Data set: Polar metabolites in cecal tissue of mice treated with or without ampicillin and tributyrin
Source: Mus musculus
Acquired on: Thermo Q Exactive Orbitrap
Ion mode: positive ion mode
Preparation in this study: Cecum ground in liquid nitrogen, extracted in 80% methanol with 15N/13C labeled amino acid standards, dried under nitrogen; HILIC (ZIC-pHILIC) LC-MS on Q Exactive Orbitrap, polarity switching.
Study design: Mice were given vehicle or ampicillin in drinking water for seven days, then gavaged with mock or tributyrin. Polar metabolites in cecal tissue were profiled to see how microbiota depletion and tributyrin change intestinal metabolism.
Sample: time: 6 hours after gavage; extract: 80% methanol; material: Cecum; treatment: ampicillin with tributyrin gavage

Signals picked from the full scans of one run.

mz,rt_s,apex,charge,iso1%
130.050,846,1.3e8,1,5
84.044,846,1.7e7,1,4
251.037,846,1.1e7,1,3
101.071,846,7.1e6,-,-
167.048,846,6.3e6,1,5
171.076,846,4.4e6,1,8
143.048,846,3.8e6,-,-
108.011,846,2.1e6,-,-
127.021,846,1.6e6,-,-
501.066,847,2.6e6,1,13
626.081,847,1.4e6,1,17
522.121,847,1.1e6,1,15
176.092,848,5.2e6,1,7
148.073,848,3.1e6,-,-
290.135,848,2.0e6,1,13
376.051,848,1.3e6,-,-
62.060,861,1.3e7,1,3
118.061,861,9.2e6,1,3
132.077,861,4.0e6,-,-
170.058,863,1.6e6,-,-
120.102,863,1.3e6,1,7
162.076,865,8.7e5,-,-
76.039,867,9.1e6,1,2
133.061,869,2.6e7,1,4
266.123,869,2.4e7,1,11
87.055,869,2.3e6,1,3
228.098,869,2.2e6,1,12
248.113,869,9.5e5,1,12
332.562,880,4.9e6,2,22
144.618,880,1.7e6,-,-
261.145,880,1.0e6,1,15
664.116,881,2.3e7,1,25
106.050,882,2.8e7,1,0
216.063,882,1.4e7,1,5
295.114,882,1.0e7,1,12
60.045,882,2.5e6,1,4
88.039,882,1.9e6,1,4
277.103,882,1.8e6,-,-
198.053,882,1.0e6,-,-
542.068,882,1.1e6,1,20
123.055,884,6.2e6,1,6
136.062,884,1.0e6,1,7
107.053,884,9.8e5,-,-
768.122,886,1.6e6,1,24
559.158,886,1.1e6,1,20
176.103,887,7.6e7,1,6
159.076,887,2.3e7,1,6
348.070,887,1.3e7,1,10
113.071,887,1.3e6,-,-
177.100,887,9.4e5,-,-
439.142,889,9.0e5,1,17
251.070,891,1.5e6,1,10
399.144,893,3.6e6,1,17
205.082,895,1.2e6,1,7
219.098,898,1.0e6,1,10
615.175,899,2.0e6,1,25
519.179,899,8.7e5,1,21
308.091,900,1.2e8,1,10
266.160,900,5.7e6,1,14
179.048,900,1.6e6,1,5
491.157,906,1.5e6,1,17
185.071,908,9.6e5,-,-
184.073,910,3.1e8,1,5
367.139,910,4.2e6,1,11
72.978,911,1.3e6,-,-
360.150,911,1.3e6,-,-
262.051,913,1.4e6,-,-
151.626,915,2.2e8,2,15
302.244,915,2.4e6,1,18
152.124,915,2.1e6,-,-
58.065,915,1.6e6,-,-
59.073,915,9.1e5,-,-
131.053,917,1.4e6,-,-
154.074,917,1.3e6,-,-
490.177,917,1.3e6,1,19
102.055,919,1.1e7,1,5
171.076,919,9.1e5,-,-
148.060,921,2.2e8,1,5
130.050,921,3.0e7,-,-
84.044,921,1.2e7,1,4
260.197,922,5.2e6,1,13
652.229,928,4.9e6,1,26
144.618,930,2.8e6,-,-
132.113,930,1.9e6,-,-
325.113,931,8.7e5,-,-
162.076,933,9.4e6,1,6
310.113,933,3.5e6,1,11
505.176,934,1.1e6,1,20
522.203,935,1.4e7,1,21
88.039,937,3.2e6,1,3
245.113,937,2.6e6,1,11
116.034,937,1.2e6,-,-
527.158,937,7.5e6,1,20
543.132,937,3.4e6,1,20
638.213,937,3.4e6,1,26
134.045,939,1.8e7,1,4
489.115,939,4.5e6,1,16
132.077,940,1.6e7,1,4
147.076,940,1.3e7,1,5
126.022,940,2.7e6,-,-
